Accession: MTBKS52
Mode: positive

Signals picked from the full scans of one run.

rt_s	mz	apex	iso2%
934	149.026	1.0e1	-
934	547.524	9.5e0	-
934	103.964	1.8e1	-
934	498.507	1.6e1	-
935	145.955	3.5e1	-
935	574.534	2.6e1	-
935	619.592	1.9e1	-
935	700.670	1.8e1	-
935	603.585	1.6e1	-
935	657.614	1.7e1	-
935	482.475	1.5e1	-
936	636.637	2.9e1	-
936	553.559	2.5e1	-
936	142.994	2.3e1	-
936	678.681	2.1e1	-
936	102.130	2.1e1	-
936	609.608	1.9e1	-
936	339.349	5.3e1	-
936	524.529	3.8e1	-
936	594.613	3.2e1	-
936	632.628	2.5e1	-
936	927.273	2.3e1	-
936	643.618	1.5e1	-
936	544.485	1.3e1	-
936	112.088	1.0e1	-
936	639.575	7.1e0	-
937	538.532	3.9e1	-
937	592.593	3.3e1	-
937	625.658	1.4e1	-
937	145.961	3.5e1	-
937	245.888	3.3e1	-
937	632.608	3.0e1	-
938	565.557	2.3e1	-
938	286.907	2.0e1	-
938	592.582	4.1e1	-
938	606.607	3.5e1	-
938	610.644	2.3e1	-
938	646.636	2.3e1	-
938	407.346	2.2e1	-
938	413.273	1.9e1	-
938	674.649	1.7e1	-
938	631.585	1.3e1	-
938	273.171	1.0e1	-
938	637.304	8.2e0	-
938	736.657	7.1e0	-
939	101.012	2.6e1	-
939	577.572	2.0e1	-
939	692.709	1.6e1	-
939	499.504	1.0e1	-
939	524.518	3.4e1	-
939	556.553	1.4e1	-
939	639.688	8.3e0	-
940	548.519	3.2e1	-
940	110.020	1.4e1	-
940	470.455	1.1e1	-
940	497.487	1.1e1	-
940	590.568	3.3e1	-
940	560.518	2.5e1	-
940	673.627	9.1e0	-
940	716.713	7.1e0	-
941	600.543	1.7e1	-
941	611.641	1.6e1	-
941	149.030	7.6e0	-
941	105.954	7.1e0	-
941	634.647	2.7e1	-
941	666.695	1.8e1	-
941	514.551	1.7e1	-
941	716.220	1.0e1	-
942	576.554	3.8e1	-
942	568.575	3.7e1	-
942	538.535	3.4e1	-
942	650.664	3.3e1	-
942	508.498	2.5e1	-
942	658.636	2.4e1	-
942	593.598	2.2e1	-
942	136.025	1.4e1	-
942	244.890	1.4e1	-
942	682.654	1.2e1	-
942	183.969	9.1e0	-
942	124.093	8.1e0	-
942	564.556	4.5e1	-
942	594.595	3.6e1	-
942	562.543	3.1e1	-
942	563.543	2.8e1	-
942	102.126	1.8e1	-
943	534.503	2.5e1	-
943	523.512	1.9e1	-
943	569.586	1.7e1	-
943	765.451	1.6e1	-
943	603.581	1.6e1	-
943	714.691	1.2e1	-
943	228.197	7.1e0	-
943	282.222	6.1e0	-
943	112.519	4.6e1	-
943	566.566	4.2e1	-
943	758.498	4.1e1	-
943	507.271	3.5e1	-
943	635.616	2.3e1	-
943	494.472	1.4e1	-
943	100.959	1.4e1	-
943	928.234	1.3e1	-
943	112.085	1.2e1	-
943	639.186	1.0e1	-
943	483.480	8.7e0	-
944	182.968	5.3e1	-
944	624.636	2.9e1	-
944	607.605	2.0e1	-
944	365.273	1.6e1	-
944	663.467	8.1e0	-
944	841.540	4.8e1	-
944	610.623	3.0e1	-
944	145.960	2.9e1	-
944	786.520	2.5e1	-
944	688.671	1.8e1	-
945	578.570	4.9e1	-
945	223.992	4.3e1	-
945	550.540	3.6e1	-
945	602.566	3.0e1	-
945	664.683	2.4e1	-
945	660.641	1.8e1	-
945	612.650	1.5e1	-
945	608.615	3.7e1	-
945	648.641	3.0e1	-
945	520.487	2.1e1	-
945	561.513	1.9e1	-
945	633.624	1.9e1	-
945	518.464	1.0e1	-
945	557.472	9.4e0	-
946	354.199	5.2e1	-
946	646.638	2.5e1	-
946	399.218	2.3e1	-
946	656.609	1.8e1	-
946	651.654	1.7e1	-
946	645.618	1.5e1	-
946	672.648	1.4e1	-
946	580.586	4.8e1	-
946	606.602	4.4e1	-
946	538.531	3.7e1	-
946	548.523	2.8e1	-
946	526.538	2.8e1	-
946	593.581	2.4e1	-
946	413.282	2.3e1	-
946	495.155	1.9e1	-
946	927.242	1.7e1	-
946	676.695	1.4e1	-
946	500.530	1.4e1	-
946	556.477	1.1e1	-
946	250.187	1.1e1	-
946	728.691	1.0e1	-
947	622.616	3.9e1	-
947	560.522	3.0e1	-
947	621.620	2.0e1	-
947	244.892	1.6e1	-
947	704.691	1.5e1	-
947	497.494	1.2e1	-
947	695.746	6.1e0	-
947	594.606	4.7e1	-
947	602.578	3.2e1	-
947	398.218	2.4e1	-
947	586.549	2.0e1	-
947	142.990	1.9e1	-
948	146.983	3.1e1	-
948	600.549	2.8e1	-
948	453.796	2.1e1	-
948	596.613	3.9e1	-
948	567.578	2.2e1	-
948	558.513	1.4e1	-
948	105.954	1.3e1	-
948	224.998	9.1e0	-
949	554.561	3.9e1	-
949	622.633	3.6e1	-
949	660.650	2.8e1	-
949	534.515	2.3e1	-
949	564.552	4.6e1	-
949	594.602	4.2e1	-
949	245.894	2.6e1	-
950	568.589	3.6e1	-
950	562.535	4.0e1	-
950	634.618	3.7e1	-
950	646.645	3.0e1	-
951	524.524	4.1e1	-
951	536.528	3.8e1	-
951	550.545	3.7e1	-
951	638.650	2.8e1	-
951	619.605	2.3e1	-
951	570.576	2.1e1	-
951	523.520	1.5e1	-
951	686.658	1.4e1	-
951	548.530	3.4e1	-
951	551.537	2.6e1	-
951	572.513	2.0e1	-
951	647.617	1.8e1	-
951	483.466	9.2e0	-
952	406.332	5.2e1	-
952	146.985	3.2e1	-
952	567.564	2.9e1	-
952	690.685	1.9e1	-
952	716.200	1.6e1	-
952	140.998	4.5e1	-
952	538.538	4.1e1	-
